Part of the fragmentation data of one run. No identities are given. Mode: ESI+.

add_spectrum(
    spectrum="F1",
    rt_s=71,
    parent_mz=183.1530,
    peak_list={72.0805: 50, 73.0853: 2, 85.0631: 3, 113.9627: 1, 137.1312: 4, 141.9600: 1, 156.1391: 100, 157.1421: 11, 159.9714: 2, 165.1264: 1, 183.1493: 40}
)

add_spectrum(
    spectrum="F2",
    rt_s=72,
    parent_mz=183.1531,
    peak_list={72.0806: 37, 73.0852: 2, 85.0651: 2, 137.1348: 3, 141.9592: 1, 156.1388: 100, 157.1424: 7, 165.1253: 1, 183.1491: 39}
)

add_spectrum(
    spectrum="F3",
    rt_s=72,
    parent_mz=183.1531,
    peak_list={72.0807: 39, 73.0843: 3, 85.0655: 3, 137.1349: 3, 141.9610: 2, 156.1387: 100, 157.1420: 10, 159.9732: 1, 183.1494: 43}
)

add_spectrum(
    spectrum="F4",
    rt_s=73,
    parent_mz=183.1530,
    peak_list={72.0807: 39, 73.0840: 3, 85.0643: 4, 137.1329: 3, 141.9603: 2, 156.1391: 100, 157.1428: 7, 159.9687: 2, 183.1501: 47}
)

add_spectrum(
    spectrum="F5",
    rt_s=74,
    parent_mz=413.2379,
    peak_list={119.0851: 13, 135.0799: 3, 225.1254: 3, 239.1092: 3, 253.1580: 3, 265.1567: 4, 267.1743: 18, 277.1605: 6, 285.1853: 7, 295.1689: 100, 296.1708: 29, 297.1773: 5, 313.1803: 27, 314.1806: 6}
)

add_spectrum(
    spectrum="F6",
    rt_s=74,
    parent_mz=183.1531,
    peak_list={71.0505: 1, 72.0809: 46, 73.0895: 1, 85.0624: 3, 113.9635: 1, 137.1328: 4, 141.9550: 1, 156.1387: 100, 156.1727: 2, 157.1415: 8, 165.1352: 1, 183.1495: 37}
)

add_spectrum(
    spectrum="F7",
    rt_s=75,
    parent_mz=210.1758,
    peak_list={82.0620: 9, 93.0699: 6, 100.1006: 24, 107.0836: 7, 109.0966: 7, 138.1285: 100, 147.1194: 6, 149.1007: 6, 151.0220: 9, 155.1070: 6, 165.0907: 10, 165.1374: 36, 168.9459: 6, 193.0839: 9}
)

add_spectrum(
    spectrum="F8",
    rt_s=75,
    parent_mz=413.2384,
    peak_list={119.0854: 13, 135.0807: 4, 225.1292: 4, 239.1792: 4, 265.1581: 5, 267.1744: 12, 268.1795: 2, 277.1591: 4, 285.1841: 9, 295.1695: 100, 296.1734: 22, 297.1768: 3, 313.1787: 24, 314.1809: 7}
)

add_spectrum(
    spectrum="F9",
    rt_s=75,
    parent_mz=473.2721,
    peak_list={119.0860: 100, 153.0519: 26, 171.0688: 57, 206.9115: 27, 280.1507: 22, 295.1660: 34, 311.1735: 29, 311.1861: 22, 313.1765: 40, 313.2062: 39, 314.2833: 27, 373.1974: 23, 397.2367: 22, 413.2597: 46}
)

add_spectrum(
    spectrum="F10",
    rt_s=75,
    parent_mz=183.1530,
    peak_list={72.0804: 50, 73.0850: 3, 85.0655: 5, 97.9697: 1, 137.1312: 7, 138.1367: 1, 141.9595: 1, 156.1388: 100, 157.1434: 9, 183.1505: 34}
)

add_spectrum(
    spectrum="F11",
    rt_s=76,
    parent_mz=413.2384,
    peak_list={119.0854: 14, 135.0805: 6, 225.1277: 3, 239.1792: 3, 265.1596: 6, 267.1747: 10, 268.1784: 2, 277.1591: 5, 285.1842: 7, 295.1697: 100, 296.1724: 26, 297.1769: 4, 313.1795: 26, 314.1835: 7}
)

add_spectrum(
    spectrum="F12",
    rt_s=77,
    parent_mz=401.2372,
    peak_list={225.0911: 2, 225.1280: 4, 239.1778: 3, 253.1235: 3, 265.1570: 7, 267.1739: 14, 277.1585: 5, 278.1599: 3, 285.1805: 7, 295.1688: 100, 296.1724: 24, 297.1757: 4, 313.1785: 23, 314.1826: 6}
)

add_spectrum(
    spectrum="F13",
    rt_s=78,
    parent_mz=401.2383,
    peak_list={173.0971: 2, 225.1291: 5, 265.1600: 3, 266.1601: 2, 267.1761: 10, 268.1735: 2, 277.1595: 3, 285.1852: 7, 286.1878: 2, 295.1694: 100, 296.1716: 20, 297.1795: 2, 313.1779: 19, 314.1866: 4}
)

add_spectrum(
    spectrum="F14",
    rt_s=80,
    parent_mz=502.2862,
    peak_list={88.0752: 100, 89.0790: 7, 119.0860: 64, 120.0901: 8, 133.0907: 5, 135.0801: 12, 147.0628: 5, 281.1385: 20, 283.1466: 4, 295.1685: 24, 313.1851: 7, 415.2084: 91, 416.2109: 16, 417.2190: 4}
)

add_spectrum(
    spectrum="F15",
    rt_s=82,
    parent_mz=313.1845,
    peak_list={175.1105: 11, 207.1163: 13, 209.0966: 11, 211.1148: 12, 225.1296: 38, 239.1788: 19, 243.1400: 12, 249.1648: 11, 253.1259: 20, 267.1713: 28, 277.1611: 15, 285.1857: 17, 295.1667: 100, 296.1703: 20}
)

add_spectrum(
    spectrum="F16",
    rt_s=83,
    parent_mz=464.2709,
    peak_list={225.1253: 1, 239.1768: 1, 267.1760: 4, 277.1570: 6, 293.1544: 1, 295.1689: 100, 296.1722: 21, 297.1752: 4, 313.1792: 5, 355.1901: 17, 356.1923: 5, 369.2015: 2, 429.2240: 1}
)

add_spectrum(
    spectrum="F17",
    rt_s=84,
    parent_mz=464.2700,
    peak_list={185.0955: 1, 267.1741: 6, 268.1774: 2, 277.1563: 4, 295.1690: 100, 296.1724: 29, 297.1730: 3, 313.1805: 3, 329.1794: 1, 355.1892: 14, 356.1940: 5, 369.2013: 2}
)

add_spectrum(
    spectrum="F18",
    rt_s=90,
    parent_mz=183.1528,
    peak_list={72.0802: 42, 85.0668: 2, 113.9650: 4, 156.1389: 100, 157.1438: 11, 159.9706: 2, 183.1499: 36}
)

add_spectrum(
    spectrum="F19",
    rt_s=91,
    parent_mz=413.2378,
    peak_list={119.0859: 14, 135.0806: 4, 225.1279: 3, 239.1801: 2, 265.1579: 6, 267.1746: 10, 268.1791: 2, 277.1592: 5, 285.1859: 8, 295.1697: 100, 296.1730: 23, 297.1772: 3, 313.1798: 29, 314.1827: 6}
)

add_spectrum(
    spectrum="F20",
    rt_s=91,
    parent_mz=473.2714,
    peak_list={119.0859: 100, 133.1025: 14, 135.0772: 17, 153.0541: 12, 171.0652: 10, 279.1765: 17, 280.1573: 13, 284.1927: 12, 295.1701: 46, 313.1771: 45, 373.1953: 14, 396.2375: 17, 413.2628: 14, 459.2049: 28}
)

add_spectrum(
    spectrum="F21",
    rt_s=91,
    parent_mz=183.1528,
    peak_list={72.0798: 40, 73.0828: 3, 85.0652: 5, 138.1370: 1, 141.9628: 2, 156.1387: 100, 157.1447: 9, 159.9713: 3, 183.1497: 43}
)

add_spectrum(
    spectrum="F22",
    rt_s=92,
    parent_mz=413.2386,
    peak_list={119.0850: 14, 135.0806: 4, 225.1274: 3, 239.1798: 3, 253.1200: 2, 265.1581: 6, 267.1732: 12, 277.1585: 4, 285.1842: 7, 295.1692: 100, 296.1717: 23, 297.1731: 3, 313.1789: 27, 314.1825: 6}
)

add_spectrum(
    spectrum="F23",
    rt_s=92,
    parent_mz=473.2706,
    peak_list={119.0832: 64, 171.0637: 37, 229.1599: 29, 239.1371: 24, 247.1389: 26, 271.1518: 27, 283.1913: 30, 295.1736: 100, 313.1782: 57, 327.1651: 26, 373.1898: 39, 396.2163: 27, 413.2745: 64, 459.2244: 25}
)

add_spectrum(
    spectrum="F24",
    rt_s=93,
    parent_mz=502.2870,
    peak_list={88.0750: 100, 89.0784: 15, 119.0863: 59, 120.0895: 8, 135.0807: 17, 147.0682: 8, 277.1569: 5, 281.1377: 19, 295.1682: 9, 313.1785: 5, 415.2115: 69, 416.2124: 25, 500.2655: 5, 502.2803: 77}
)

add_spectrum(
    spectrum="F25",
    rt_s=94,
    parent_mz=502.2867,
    peak_list={88.0754: 100, 89.0774: 7, 119.0845: 55, 120.0889: 3, 135.0803: 15, 147.0654: 4, 281.1355: 19, 295.1734: 11, 415.2109: 70, 415.2692: 4, 416.2149: 23, 417.2281: 4, 485.2123: 5, 500.2675: 4}
)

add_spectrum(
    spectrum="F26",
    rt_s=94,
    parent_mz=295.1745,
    peak_list={119.0854: 23, 167.0716: 24, 185.1301: 59, 187.1049: 22, 188.1185: 27, 199.0739: 38, 212.1205: 33, 225.1273: 100, 226.1312: 31, 249.1650: 29, 253.1546: 28, 259.1469: 31, 267.1760: 67, 277.1553: 32}
)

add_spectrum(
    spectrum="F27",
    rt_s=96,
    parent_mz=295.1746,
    peak_list={161.0969: 28, 185.1371: 46, 195.1145: 40, 211.1161: 74, 225.1268: 100, 234.1463: 39, 235.1512: 30, 249.1601: 46, 253.1116: 32, 262.1460: 35, 267.1738: 96, 268.1746: 34, 277.1548: 92, 278.1687: 50}
)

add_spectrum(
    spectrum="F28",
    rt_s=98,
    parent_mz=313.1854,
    peak_list={147.0780: 9, 175.0767: 11, 197.1289: 12, 211.1126: 10, 223.1262: 13, 225.1241: 15, 239.1769: 11, 249.1637: 13, 253.1184: 11, 262.1333: 13, 267.1741: 42, 285.1830: 11, 295.1696: 100, 296.1704: 12}
)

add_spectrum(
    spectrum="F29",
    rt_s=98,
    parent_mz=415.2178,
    peak_list={119.0854: 68, 120.0884: 7, 135.0810: 26, 265.1587: 5, 267.1756: 12, 277.1570: 5, 281.1402: 6, 285.1860: 6, 295.1691: 100, 295.2119: 4, 296.1726: 33, 297.1779: 4, 313.1801: 22, 314.1835: 8}
)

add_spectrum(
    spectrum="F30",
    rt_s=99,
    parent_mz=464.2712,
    peak_list={249.1628: 1, 267.1750: 4, 277.1564: 2, 295.1691: 100, 296.1723: 23, 297.1779: 2, 313.1765: 2, 355.1874: 14, 356.1912: 2, 369.2046: 2}
)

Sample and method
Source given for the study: eudicotyledons
MS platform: Maxis II q-TOF
Preparation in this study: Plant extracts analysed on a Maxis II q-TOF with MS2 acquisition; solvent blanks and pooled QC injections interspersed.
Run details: material: stem
Project: Various plant parts
